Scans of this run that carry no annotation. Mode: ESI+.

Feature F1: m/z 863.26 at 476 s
[109.11, 23] / [114.45, 20] / [128.95, 20] / [158.96, 75] / [216.93, 26] / [223.09, 22] / [225.11, 18] / [226.95, 45] / [227.11, 18] / [227.95, 28] / [231.13, 21] / [252.87, 18] / [253.88, 19] / [265.97, 22] / [275.12, 18] / [288.13, 26] / [366.91, 22] / [388.96, 21] / [392.13, 21] / [411.23, 22] / [427.28, 23] / [431.23, 19] / [433.30, 19] / [434.89, 18] / [529.47, 20] / [649.93, 18] / [659.28, 100] / [660.30, 60] / [661.34, 20] / [678.38, 21] / [679.32, 19] / [728.28, 19] / [755.65, 26] / [861.07, 19] / [863.49, 18] / [863.54, 19]

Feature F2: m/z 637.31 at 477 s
[45.52, 8] / [58.47, 8] / [67.20, 8] / [89.21, 8] / [90.20, 10] / [100.13, 9] / [131.09, 13] / [133.10, 15] / [141.07, 11] / [147.12, 33] / [158.97, 15] / [161.13, 8] / [163.03, 9] / [196.31, 9] / [211.08, 8] / [226.94, 17] / [239.05, 15] / [254.98, 9] / [260.01, 8] / [260.99, 10] / [299.91, 9] / [337.02, 72] / [338.04, 9] / [339.07, 8] / [393.09, 39] / [394.09, 10] / [469.12, 18] / [525.19, 34] / [526.17, 16] / [581.24, 100] / [582.25, 32] / [586.77, 8] / [605.41, 8] / [611.38, 8] / [637.30, 13] / [637.36, 10]

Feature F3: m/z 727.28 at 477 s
[121.08, 11] / [200.12, 10] / [279.28, 12] / [319.16, 9] / [387.29, 8] / [388.86, 9] / [415.34, 8] / [417.34, 11] / [418.27, 8] / [434.82, 9] / [455.37, 9] / [473.10, 12] / [510.48, 8] / [524.24, 9] / [619.84, 9] / [621.13, 9] / [658.25, 9] / [659.29, 100] / [660.28, 50] / [661.28, 24] / [664.26, 8] / [670.57, 9] / [677.31, 10] / [681.64, 10] / [682.43, 9] / [683.52, 9] / [685.44, 19] / [686.44, 21] / [694.57, 9] / [698.74, 9] / [700.32, 10] / [710.72, 10] / [712.39, 9] / [724.94, 10] / [727.19, 12] / [727.60, 9]

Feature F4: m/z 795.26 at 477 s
[112.46, 16] / [120.99, 16] / [156.04, 16] / [157.09, 25] / [158.97, 26] / [184.89, 20] / [226.95, 32] / [263.08, 22] / [277.14, 16] / [320.86, 17] / [323.87, 27] / [349.18, 16] / [351.19, 20] / [359.23, 15] / [372.16, 21] / [388.84, 21] / [439.17, 21] / [488.83, 17] / [498.83, 16] / [503.26, 21] / [583.27, 21] / [658.26, 17] / [659.29, 100] / [660.23, 18] / [660.30, 44] / [661.29, 27] / [664.07, 16] / [685.43, 16] / [718.83, 19] / [727.33, 20] / [728.53, 21] / [729.29, 18] / [740.56, 18] / [750.69, 21] / [752.47, 17] / [774.48, 17]

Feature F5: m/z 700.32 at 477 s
[58.77, 5] / [67.81, 4] / [90.98, 5] / [106.92, 7] / [133.86, 6] / [158.96, 16] / [188.68, 5] / [207.07, 4] / [226.95, 20] / [250.53, 4] / [288.21, 5] / [291.23, 4] / [301.22, 4] / [356.92, 5] / [362.92, 4] / [391.18, 7] / [397.83, 5] / [420.80, 4] / [427.26, 5] / [437.65, 5] / [518.41, 4] / [526.12, 5] / [534.78, 4] / [541.13, 5] / [557.84, 6] / [627.61, 5] / [653.44, 5] / [659.29, 100] / [660.29, 66] / [661.29, 7] / [662.29, 5] / [677.30, 4] / [697.39, 5] / [699.98, 6] / [700.35, 5] / [700.45, 5]

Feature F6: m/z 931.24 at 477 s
[74.27, 25] / [98.64, 29] / [158.97, 26] / [179.18, 24] / [184.92, 30] / [226.95, 100] / [248.02, 22] / [269.13, 25] / [289.11, 25] / [289.93, 30] / [291.23, 32] / [293.14, 26] / [312.87, 26] / [388.86, 23] / [401.30, 24] / [433.35, 25] / [487.43, 25] / [504.57, 27] / [577.41, 33] / [589.01, 24] / [607.78, 25] / [638.76, 31] / [647.44, 23] / [659.28, 29] / [659.30, 27] / [660.26, 23] / [660.31, 30] / [664.07, 23] / [699.54, 32] / [707.83, 28] / [727.27, 23] / [851.61, 31] / [862.79, 34] / [927.78, 25] / [929.57, 26] / [931.59, 32]

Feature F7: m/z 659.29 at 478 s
[79.23, 46] / [90.97, 40] / [98.91, 46] / [153.06, 43] / [157.11, 50] / [184.88, 39] / [191.11, 48] / [220.95, 43] / [222.92, 48] / [229.41, 41] / [236.87, 45] / [252.88, 67] / [278.90, 42] / [309.16, 40] / [327.08, 84] / [327.16, 45] / [345.35, 50] / [355.23, 46] / [361.18, 40] / [387.29, 40] / [439.21, 53] / [458.85, 39] / [496.30, 52] / [503.26, 40] / [528.44, 40] / [551.27, 46] / [572.25, 40] / [592.04, 45] / [626.37, 45] / [627.66, 42] / [638.77, 49] / [656.91, 51] / [659.28, 100] / [659.44, 41] / [659.54, 41] / [659.60, 41]

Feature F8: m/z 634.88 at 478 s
[61.51, 16] / [71.08, 21] / [90.98, 21] / [107.05, 16] / [147.12, 40] / [147.14, 16] / [158.97, 100] / [159.97, 18] / [165.03, 16] / [166.30, 18] / [179.10, 17] / [189.10, 20] / [191.07, 16] / [218.04, 16] / [222.87, 16] / [226.95, 81] / [277.12, 24] / [332.23, 16] / [337.02, 83] / [338.03, 24] / [348.90, 17] / [361.26, 19] / [375.35, 21] / [381.30, 16] / [393.09, 41] / [520.78, 16] / [525.18, 28] / [532.37, 15] / [547.35, 18] / [563.43, 18] / [570.31, 18] / [581.25, 59] / [583.23, 17] / [598.39, 18] / [599.41, 18] / [632.39, 23]

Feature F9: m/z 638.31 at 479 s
[46.57, 28] / [158.96, 71] / [193.88, 21] / [226.95, 100] / [227.95, 38] / [231.09, 30] / [267.67, 29] / [284.26, 23] / [319.11, 24] / [321.20, 21] / [334.86, 21] / [337.02, 30] / [345.12, 25] / [362.93, 24] / [366.99, 27] / [367.25, 30] / [369.07, 25] / [371.17, 38] / [372.17, 28] / [390.86, 24] / [393.08, 23] / [505.34, 27] / [525.17, 40] / [562.33, 29] / [570.07, 24] / [581.23, 46] / [581.28, 30] / [581.51, 23] / [582.23, 22] / [606.81, 34] / [606.93, 25] / [614.40, 27] / [634.89, 34] / [634.92, 25] / [635.45, 26] / [635.89, 35]

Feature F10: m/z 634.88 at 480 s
[47.30, 28] / [89.68, 24] / [107.05, 30] / [108.00, 22] / [108.08, 30] / [133.13, 20] / [154.41, 22] / [158.96, 48] / [222.98, 22] / [226.95, 100] / [226.99, 20] / [237.21, 27] / [274.16, 22] / [277.13, 27] / [278.17, 25] / [294.94, 26] / [295.22, 20] / [333.24, 24] / [365.25, 22] / [371.20, 26] / [381.14, 21] / [393.20, 26] / [395.10, 31] / [413.26, 34] / [459.32, 23] / [498.37, 22] / [536.87, 23] / [561.29, 23] / [567.33, 24] / [573.45, 23] / [581.21, 20] / [598.39, 20] / [603.90, 22] / [615.39, 20] / [630.77, 31] / [634.90, 24]

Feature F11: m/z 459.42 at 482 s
[92.68, 85] / [123.74, 94] / [159.99, 87] / [161.09, 87] / [181.08, 100] / [189.09, 85] / [217.57, 11] / [231.85, 43] / [283.26, 66] / [337.24, 81] / [362.23, 62] / [391.22, 62] / [393.21, 68] / [400.26, 55] / [454.90, 32] / [457.32, 62] / [459.27, 47] / [459.32, 85] / [459.42, 79]

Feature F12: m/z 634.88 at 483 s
[66.62, 27] / [90.98, 24] / [132.99, 25] / [135.01, 27] / [156.00, 36] / [157.09, 24] / [158.96, 64] / [159.98, 24] / [219.00, 24] / [221.12, 35] / [221.15, 31] / [226.95, 100] / [227.96, 29] / [228.03, 34] / [231.59, 32] / [240.92, 27] / [292.15, 36] / [293.17, 29] / [302.21, 28] / [305.13, 25] / [319.26, 27] / [362.92, 27] / [373.18, 27] / [374.31, 31] / [375.24, 29] / [419.28, 24] / [419.32, 24] / [458.86, 26] / [470.16, 26] / [539.41, 27] / [565.32, 24] / [581.49, 27] / [597.38, 25] / [611.39, 39] / [612.03, 33] / [612.33, 31]

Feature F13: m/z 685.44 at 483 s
[60.67, 22] / [155.22, 17] / [156.43, 21] / [161.64, 22] / [162.94, 17] / [217.11, 19] / [226.95, 27] / [227.95, 16] / [251.02, 20] / [263.12, 20] / [283.26, 15] / [294.79, 15] / [311.29, 15] / [375.17, 14] / [404.84, 15] / [408.83, 15] / [415.79, 18] / [437.22, 18] / [459.23, 16] / [475.78, 17] / [513.36, 16] / [542.62, 17] / [553.42, 16] / [592.39, 15] / [595.52, 21] / [600.53, 18] / [625.45, 19] / [643.30, 56] / [644.08, 23] / [644.28, 16] / [682.33, 15] / [683.43, 28] / [683.78, 19] / [685.44, 100] / [685.52, 39] / [685.65, 15]

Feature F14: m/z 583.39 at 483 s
[106.95, 18] / [151.07, 16] / [158.96, 33] / [189.06, 17] / [209.02, 16] / [222.91, 15] / [226.95, 11] / [242.92, 13] / [243.94, 20] / [244.90, 13] / [253.08, 16] / [261.13, 16] / [262.90, 17] / [290.89, 12] / [312.87, 17] / [330.90, 15] / [331.87, 14] / [371.18, 20] / [385.28, 13] / [388.84, 13] / [401.58, 14] / [431.93, 12] / [435.24, 13] / [449.19, 16] / [453.81, 16] / [457.40, 19] / [471.26, 13] / [509.25, 15] / [543.40, 15] / [544.79, 11] / [549.25, 24] / [552.35, 11] / [580.71, 17] / [581.36, 19] / [583.39, 100]

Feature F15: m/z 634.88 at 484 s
[82.05, 25] / [117.00, 30] / [121.86, 21] / [122.93, 27] / [150.63, 25] / [158.97, 100] / [220.85, 24] / [226.95, 81] / [227.39, 21] / [227.96, 26] / [228.93, 25] / [228.95, 22] / [243.15, 39] / [251.14, 31] / [287.22, 27] / [294.68, 23] / [294.95, 30] / [295.12, 32] / [362.90, 30] / [365.58, 24] / [378.63, 26] / [469.35, 25] / [498.35, 35] / [508.32, 32] / [576.37, 21] / [586.25, 23] / [597.40, 24] / [609.76, 32] / [610.41, 30] / [614.72, 26] / [619.40, 22] / [620.31, 24] / [626.74, 31] / [632.40, 32] / [634.90, 28] / [635.19, 22]

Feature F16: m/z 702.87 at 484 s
[90.98, 13] / [95.08, 14] / [103.65, 14] / [158.96, 58] / [159.96, 10] / [184.91, 10] / [185.09, 11] / [197.37, 16] / [199.15, 15] / [205.06, 16] / [226.95, 100] / [226.99, 15] / [227.96, 20] / [277.22, 13] / [279.13, 14] / [279.19, 14] / [294.95, 11] / [319.16, 15] / [362.93, 13] / [374.25, 11] / [404.37, 11] / [427.34, 11] / [429.34, 11] / [429.82, 11] / [432.63, 13] / [472.25, 13] / [472.43, 11] / [518.36, 13] / [626.77, 11] / [631.35, 12] / [633.46, 11] / [663.42, 11] / [669.95, 11] / [670.97, 12] / [699.43, 12] / [700.61, 11]

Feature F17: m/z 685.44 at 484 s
[116.07, 19] / [121.09, 23] / [135.03, 17] / [140.96, 20] / [181.05, 21] / [181.09, 25] / [195.07, 25] / [227.05, 22] / [230.93, 18] / [252.41, 18] / [277.18, 18] / [287.15, 17] / [289.03, 22] / [312.16, 17] / [338.16, 18] / [352.86, 19] / [373.30, 17] / [420.29, 17] / [421.30, 21] / [422.83, 26] / [470.83, 21] / [510.80, 20] / [552.85, 20] / [565.36, 21] / [570.72, 21] / [587.33, 17] / [616.42, 18] / [625.59, 18] / [642.42, 21] / [651.40, 32] / [651.44, 18] / [682.45, 24] / [683.48, 17] / [685.43, 100] / [685.51, 17] / [685.59, 22]

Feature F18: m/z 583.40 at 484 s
[90.98, 13] / [158.96, 18] / [173.64, 12] / [176.07, 18] / [191.17, 12] / [226.95, 12] / [237.52, 12] / [241.01, 11] / [241.92, 14] / [244.89, 12] / [245.23, 14] / [265.96, 15] / [277.14, 13] / [279.13, 14] / [331.20, 12] / [346.21, 13] / [371.16, 13] / [375.22, 12] / [407.19, 12] / [450.84, 14] / [462.62, 18] / [499.46, 11] / [523.29, 14] / [552.35, 19] / [553.86, 13] / [557.36, 16] / [577.53, 13] / [581.35, 16] / [581.44, 12] / [581.70, 15] / [583.03, 13] / [583.12, 13] / [583.24, 11] / [583.29, 18] / [583.39, 100] / [583.50, 15]

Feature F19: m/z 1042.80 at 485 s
[63.03, 19] / [150.98, 16] / [155.68, 29] / [158.96, 14] / [174.32, 20] / [222.96, 14] / [226.95, 100] / [237.86, 14] / [238.60, 22] / [300.56, 17] / [315.60, 24] / [315.75, 19] / [334.02, 15] / [343.92, 16] / [362.24, 16] / [362.94, 37] / [371.22, 18] / [377.26, 16] / [381.22, 19] / [430.92, 41] / [430.96, 17] / [446.87, 21] / [479.30, 22] / [498.90, 31] / [544.76, 21] / [555.47, 15] / [565.55, 25] / [582.77, 16] / [601.56, 17] / [639.82, 16] / [702.93, 17] / [788.17, 16] / [834.88, 23] / [962.20, 20] / [1040.64, 17] / [1042.80, 20]

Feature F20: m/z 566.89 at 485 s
[58.08, 21] / [89.67, 25] / [90.98, 29] / [91.03, 22] / [117.41, 16] / [119.09, 15] / [135.01, 18] / [135.04, 18] / [158.96, 83] / [159.27, 22] / [162.94, 15] / [195.09, 20] / [226.95, 100] / [227.96, 19] / [230.92, 33] / [234.11, 18] / [235.13, 19] / [243.14, 20] / [254.15, 18] / [265.11, 24] / [274.21, 21] / [281.51, 19] / [291.15, 17] / [298.35, 17] / [322.88, 25] / [325.88, 17] / [362.31, 24] / [380.24, 15] / [392.06, 16] / [437.22, 16] / [440.29, 23] / [563.36, 24] / [565.15, 16] / [565.28, 16] / [565.33, 17] / [565.38, 19]

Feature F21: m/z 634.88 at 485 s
[73.29, 15] / [75.63, 14] / [80.25, 17] / [93.98, 14] / [137.13, 14] / [158.96, 88] / [159.97, 19] / [226.95, 100] / [231.11, 17] / [233.14, 13] / [239.94, 19] / [256.98, 18] / [278.16, 11] / [294.94, 10] / [295.20, 12] / [309.12, 11] / [309.25, 11] / [311.29, 15] / [353.90, 12] / [359.19, 10] / [362.93, 15] / [366.84, 13] / [366.90, 11] / [379.16, 15] / [379.23, 13] / [462.37, 10] / [519.27, 14] / [554.83, 13] / [571.46, 13] / [573.43, 12] / [576.41, 13] / [576.46, 10] / [591.09, 13] / [592.29, 16] / [607.87, 15] / [631.43, 12]

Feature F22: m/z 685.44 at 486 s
[92.47, 20] / [132.98, 20] / [135.08, 20] / [167.08, 23] / [191.07, 20] / [208.95, 18] / [226.98, 21] / [235.13, 18] / [255.26, 18] / [265.94, 18] / [279.12, 18] / [299.91, 16] / [323.13, 16] / [343.05, 19] / [347.23, 16] / [362.86, 17] / [376.31, 16] / [379.21, 18] / [420.87, 23] / [440.72, 18] / [522.82, 21] / [550.41, 16] / [587.54, 15] / [611.50, 18] / [623.52, 18] / [652.09, 16] / [656.44, 18] / [663.11, 18] / [663.77, 18] / [672.60, 15] / [682.14, 31] / [683.15, 19] / [683.44, 35] / [683.51, 15] / [683.57, 25] / [685.44, 100]

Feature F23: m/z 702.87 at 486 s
[70.94, 11] / [85.03, 9] / [131.27, 9] / [158.96, 36] / [165.09, 10] / [199.11, 10] / [204.03, 9] / [207.09, 10] / [226.95, 100] / [227.95, 18] / [230.92, 9] / [278.14, 11] / [303.26, 11] / [315.20, 9] / [333.23, 9] / [362.93, 10] / [364.70, 11] / [389.32, 10] / [431.39, 9] / [503.30, 8] / [529.41, 9] / [548.56, 8] / [560.48, 9] / [564.40, 8] / [567.32, 8] / [616.73, 8] / [625.62, 8] / [633.51, 11] / [634.99, 9] / [635.12, 13] / [660.30, 8] / [689.56, 8] / [699.45, 8] / [700.96, 9] / [702.68, 8] / [702.83, 9]

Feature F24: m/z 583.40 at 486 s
[103.17, 25] / [128.95, 23] / [183.10, 22] / [206.80, 28] / [213.83, 20] / [222.90, 20] / [222.92, 20] / [226.95, 19] / [240.92, 21] / [251.17, 26] / [280.92, 20] / [291.17, 27] / [368.86, 22] / [374.20, 30] / [383.14, 21] / [389.27, 25] / [421.25, 22] / [430.84, 20] / [444.68, 28] / [445.15, 24] / [465.18, 20] / [472.84, 24] / [481.00, 22] / [517.46, 23] / [528.41, 23] / [547.39, 24] / [564.03, 37] / [568.84, 28] / [578.44, 38] / [580.83, 25] / [581.31, 23] / [583.39, 100] / [583.52, 21] / [583.66, 31]

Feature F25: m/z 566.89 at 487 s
[51.15, 24] / [53.82, 28] / [63.31, 24] / [114.29, 28] / [114.96, 20] / [135.99, 32] / [149.62, 20] / [158.89, 32] / [158.96, 100] / [226.71, 28] / [226.95, 78] / [227.05, 30] / [227.95, 30] / [228.95, 30] / [247.06, 28] / [249.14, 19] / [259.13, 18] / [268.57, 20] / [298.92, 17] / [302.85, 27] / [311.11, 24] / [313.16, 26] / [385.16, 24] / [428.97, 21] / [483.39, 26] / [497.30, 19] / [497.34, 21] / [499.34, 23] / [501.29, 24] / [501.41, 30] / [541.35, 27] / [562.79, 22] / [563.37, 19] / [564.39, 26] / [564.42, 18] / [565.34, 18]

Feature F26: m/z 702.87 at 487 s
[57.83, 11] / [73.72, 10] / [90.98, 11] / [97.86, 15] / [148.17, 12] / [158.96, 62] / [164.01, 10] / [226.91, 16] / [226.95, 100] / [253.88, 11] / [260.15, 12] / [277.17, 10] / [287.15, 11] / [362.92, 11] / [372.18, 10] / [391.22, 13] / [393.24, 10] / [406.89, 12] / [430.92, 11] / [452.92, 10] / [495.37, 12] / [530.44, 10] / [536.84, 11] / [545.42, 10] / [567.44, 14] / [631.41, 10] / [633.45, 11] / [640.44, 11] / [644.43, 11] / [667.38, 10] / [699.99, 10] / [700.44, 20] / [700.48, 19] / [700.52, 11] / [700.62, 13] / [700.97, 13]

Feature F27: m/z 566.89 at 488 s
[49.86, 22] / [60.77, 17] / [89.83, 20] / [158.96, 100] / [159.97, 14] / [161.13, 17] / [176.97, 15] / [191.07, 14] / [207.91, 24] / [220.94, 16] / [226.95, 86] / [227.95, 16] / [228.96, 20] / [230.93, 19] / [235.13, 14] / [248.83, 14] / [261.07, 19] / [263.13, 24] / [267.13, 14] / [275.17, 15] / [283.27, 14] / [306.21, 14] / [325.16, 17] / [327.11, 15] / [330.88, 16] / [364.86, 20] / [405.33, 20] / [427.30, 15] / [479.29, 14] / [481.33, 27] / [493.33, 19] / [502.82, 16] / [509.25, 17] / [563.34, 15] / [563.95, 15] / [564.39, 16]

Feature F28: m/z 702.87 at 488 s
[90.26, 18] / [90.98, 14] / [158.97, 61] / [161.13, 17] / [184.55, 15] / [211.11, 13] / [226.95, 100] / [227.00, 15] / [227.02, 14] / [243.95, 13] / [279.21, 15] / [294.94, 23] / [306.21, 18] / [349.14, 14] / [362.93, 18] / [365.22, 14] / [398.21, 17] / [429.29, 14] / [434.89, 14] / [444.11, 17] / [452.79, 16] / [502.88, 15] / [504.31, 13] / [516.39, 16] / [528.34, 15] / [556.45, 17] / [570.33, 13] / [632.41, 16] / [640.44, 21] / [640.48, 15] / [641.34, 14] / [667.42, 14] / [671.43, 16] / [672.34, 14] / [684.77, 19] / [700.46, 14]

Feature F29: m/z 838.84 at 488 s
[60.82, 12] / [72.78, 12] / [94.04, 22] / [124.19, 15] / [135.00, 17] / [158.96, 39] / [221.11, 15] / [226.57, 12] / [226.95, 100] / [227.95, 28] / [228.96, 14] / [249.11, 12] / [294.93, 13] / [296.89, 16] / [296.95, 14] / [296.99, 14] / [335.21, 16] / [342.17, 16] / [362.92, 60] / [363.93, 16] / [387.38, 17] / [401.21, 13] / [403.31, 12] / [430.92, 34] / [559.18, 14] / [578.78, 16] / [638.88, 16] / [645.41, 14] / [681.71, 13] / [685.40, 13] / [701.45, 13] / [701.55, 17] / [703.06, 13] / [795.72, 14] / [802.47, 14] / [818.44, 13]

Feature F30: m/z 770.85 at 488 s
[52.92, 17] / [55.18, 12] / [90.98, 14] / [96.08, 12] / [102.61, 16] / [158.96, 40] / [163.07, 11] / [165.09, 12] / [167.05, 13] / [200.96, 15] / [218.35, 13] / [226.95, 100] / [293.12, 12] / [294.94, 12] / [295.01, 10] / [328.12, 10] / [360.88, 12] / [362.92, 26] / [371.18, 11] / [430.85, 10] / [430.92, 11] / [448.30, 11] / [495.30, 13] / [498.90, 11] / [539.83, 11] / [556.77, 11] / [575.37, 12] / [588.83, 11] / [600.55, 10] / [642.58, 12] / [679.61, 13] / [702.44, 10] / [732.39, 12] / [746.16, 15] / [750.17, 14] / [753.72, 12]

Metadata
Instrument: maXis
Run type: blank
Dataset: ICBG Stuffs Upload
